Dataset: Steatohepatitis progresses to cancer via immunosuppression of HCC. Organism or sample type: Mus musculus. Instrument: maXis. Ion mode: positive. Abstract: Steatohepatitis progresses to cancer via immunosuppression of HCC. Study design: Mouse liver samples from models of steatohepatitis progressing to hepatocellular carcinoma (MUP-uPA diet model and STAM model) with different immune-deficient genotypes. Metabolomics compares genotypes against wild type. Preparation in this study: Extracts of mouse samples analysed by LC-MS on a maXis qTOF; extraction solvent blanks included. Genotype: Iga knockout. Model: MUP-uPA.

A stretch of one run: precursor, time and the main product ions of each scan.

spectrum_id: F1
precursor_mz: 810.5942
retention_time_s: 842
peak_list:
  184.074: 100
  808.578: 3
  572.043: 3
  383.254: 3
  185.071: 3
  603.535: 3
  389.269: 2
  517.363: 2
  622.259: 2
  807.569: 2

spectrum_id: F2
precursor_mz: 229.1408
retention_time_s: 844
peak_list:
  229.142: 100
  163.961: 13
  186.985: 13
  189.114: 9
  185.109: 8
  190.102: 6
  145.954: 6
  159.090: 6
  149.068: 5
  173.089: 5

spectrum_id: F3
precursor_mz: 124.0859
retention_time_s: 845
peak_list:
  124.086: 100
  84.052: 2

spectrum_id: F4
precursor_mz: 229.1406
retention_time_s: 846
peak_list:
  229.142: 100
  186.985: 8
  189.107: 7
  142.992: 6
  213.124: 6
  120.976: 6
  149.072: 6
  163.961: 5
  174.122: 5
  211.123: 5

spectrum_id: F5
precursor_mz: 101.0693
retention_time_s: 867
peak_list:
  101.070: 100

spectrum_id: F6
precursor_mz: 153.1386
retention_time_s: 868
peak_list:
  153.138: 100
  111.093: 4

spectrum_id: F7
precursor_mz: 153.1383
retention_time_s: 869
peak_list:
  153.138: 100
  94.066: 4

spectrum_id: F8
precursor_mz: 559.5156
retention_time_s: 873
peak_list:
  559.519: 100
  282.026: 3
  515.479: 3
  95.084: 3
  222.152: 3
  265.165: 2
  281.251: 2
  399.371: 2
  530.261: 2
  557.389: 2

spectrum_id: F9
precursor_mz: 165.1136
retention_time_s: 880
peak_list:
  165.115: 100
  148.087: 19
  83.057: 19
  124.083: 15
  123.095: 13
  131.070: 6

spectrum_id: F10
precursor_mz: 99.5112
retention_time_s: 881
peak_list:
  97.008: 100
  88.003: 55
  98.007: 32
  97.979: 17
  88.995: 14
  96.011: 13
  79.994: 13
  83.085: 10
  83.994: 10
  92.944: 8

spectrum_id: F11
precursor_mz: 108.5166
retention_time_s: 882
peak_list:
  87.003: 100
  98.013: 62
  96.008: 54
  77.997: 18
  105.010: 13
  89.008: 11
  98.045: 6
  97.957: 5
  81.998: 4
  95.951: 4

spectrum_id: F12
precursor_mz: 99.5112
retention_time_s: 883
peak_list:
  88.003: 100
  97.009: 72
  87.003: 36
  98.005: 32
  96.010: 21
  78.997: 17
  77.997: 13
  88.999: 11
  89.075: 8
  92.950: 6

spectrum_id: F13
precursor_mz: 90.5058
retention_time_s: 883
peak_list:
  87.003: 100
  88.003: 61
  77.996: 13
  89.005: 4
  78.996: 3

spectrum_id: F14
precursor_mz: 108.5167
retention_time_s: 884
peak_list:
  87.003: 100
  96.009: 83
  98.012: 61
  89.007: 17
  77.997: 16
  97.009: 11
  99.014: 10
  95.034: 9
  82.995: 7
  78.994: 6

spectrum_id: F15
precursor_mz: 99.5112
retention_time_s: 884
peak_list:
  88.003: 100
  97.008: 93
  87.003: 51
  98.006: 35
  96.006: 31
  78.998: 26
  90.945: 16
  75.920: 15
  89.001: 12
  91.002: 10

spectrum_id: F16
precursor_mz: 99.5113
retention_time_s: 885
peak_list:
  97.009: 100
  87.003: 51
  96.007: 32
  88.003: 29
  98.006: 18
  78.998: 11
  89.001: 10
  93.996: 6
  77.997: 5
  95.973: 5

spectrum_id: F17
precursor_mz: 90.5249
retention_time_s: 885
peak_list:
  87.002: 100
  88.002: 52
  88.022: 22
  89.001: 8
  77.996: 8
  79.015: 5
  87.032: 3
  84.994: 3

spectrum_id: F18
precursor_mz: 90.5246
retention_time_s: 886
peak_list:
  87.002: 100
  88.002: 36
  77.997: 20
  88.022: 13
  89.001: 9
  79.017: 6
  78.997: 6
  87.098: 3
  83.989: 3

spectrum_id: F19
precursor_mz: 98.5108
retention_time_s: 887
peak_list:
  87.002: 100
  96.008: 53
  97.010: 37
  77.997: 16
  86.004: 12
  88.000: 11
  89.001: 7
  90.010: 6
  79.010: 6
  91.004: 6

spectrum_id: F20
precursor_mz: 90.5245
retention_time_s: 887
peak_list:
  87.003: 100
  88.002: 17
  77.998: 12
  78.997: 9
  88.021: 7
  79.015: 5
  89.010: 2

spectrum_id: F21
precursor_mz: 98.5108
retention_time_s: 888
peak_list:
  87.002: 100
  96.009: 60
  97.007: 32
  88.003: 24
  79.015: 11
  92.948: 9
  88.024: 8

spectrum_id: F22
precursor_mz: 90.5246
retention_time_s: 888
peak_list:
  87.003: 100
  77.996: 22
  79.016: 10
  78.995: 8
  88.020: 6
  77.012: 5
  86.975: 4
  82.994: 2

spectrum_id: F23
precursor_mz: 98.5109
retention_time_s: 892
peak_list:
  87.003: 100
  96.007: 58
  88.003: 18
  95.007: 13
  77.996: 11
  82.994: 10
  86.004: 5
  97.009: 4

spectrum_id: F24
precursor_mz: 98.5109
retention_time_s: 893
peak_list:
  87.002: 100
  96.008: 49
  77.997: 22
  86.000: 9
  90.947: 6
  86.026: 3
  95.012: 2

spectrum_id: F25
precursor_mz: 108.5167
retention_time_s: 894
peak_list:
  87.003: 100
  96.007: 47
  77.997: 17
  86.005: 10
  99.947: 7
  99.013: 6
  95.010: 6
  98.014: 3
  82.994: 2

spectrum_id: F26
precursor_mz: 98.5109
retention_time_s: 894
peak_list:
  87.003: 100
  96.007: 73
  77.997: 9
  97.006: 8
  95.010: 5
  90.942: 5
  86.093: 5
  78.996: 4
  87.045: 4
  79.016: 3

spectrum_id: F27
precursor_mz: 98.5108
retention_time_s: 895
peak_list:
  87.003: 100
  96.009: 48
  77.996: 11
  90.947: 10
  86.005: 9
  82.996: 8
  88.004: 6
  95.009: 5
  78.995: 4
  83.995: 3

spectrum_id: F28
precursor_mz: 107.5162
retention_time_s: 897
peak_list:
  93.020: 100
  86.005: 69
  84.014: 56
  95.009: 17
  97.991: 14
  96.022: 13
  97.951: 12
  98.020: 10
  75.000: 9
  86.971: 6

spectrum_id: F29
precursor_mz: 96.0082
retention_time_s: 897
peak_list:
  87.003: 100
  96.008: 60
  77.998: 28
  86.005: 19
  90.944: 16
  88.000: 3
  77.931: 2

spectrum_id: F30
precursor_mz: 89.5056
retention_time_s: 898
peak_list:
  87.003: 100
  77.998: 18
  86.005: 17
  76.999: 3
  88.006: 3
  82.994: 3

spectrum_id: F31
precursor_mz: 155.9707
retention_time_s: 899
peak_list:
  132.957: 100
  150.969: 54
  113.961: 32
  90.945: 26
  131.974: 26
  142.952: 12
  155.975: 11
  140.959: 10
  128.946: 10
  141.958: 8

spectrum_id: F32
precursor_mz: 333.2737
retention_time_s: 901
peak_list:
  309.912: 100
  105.071: 99
  331.255: 61
  236.872: 58
  266.868: 55
  313.177: 54
  197.883: 49
  285.279: 49
  313.208: 49
  222.889: 46

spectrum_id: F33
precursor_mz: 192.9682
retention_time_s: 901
peak_list:
  164.985: 100
  90.946: 21
  146.976: 15
  148.994: 15
  153.978: 14
  162.992: 11
  165.985: 9
  109.101: 9
  166.995: 8
  140.949: 8

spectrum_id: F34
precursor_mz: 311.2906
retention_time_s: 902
peak_list:
  247.240: 100
  245.222: 37
  83.084: 23
  265.250: 22
  135.115: 21
  248.244: 20
  151.145: 19
  121.098: 19
  95.083: 18
  111.113: 17
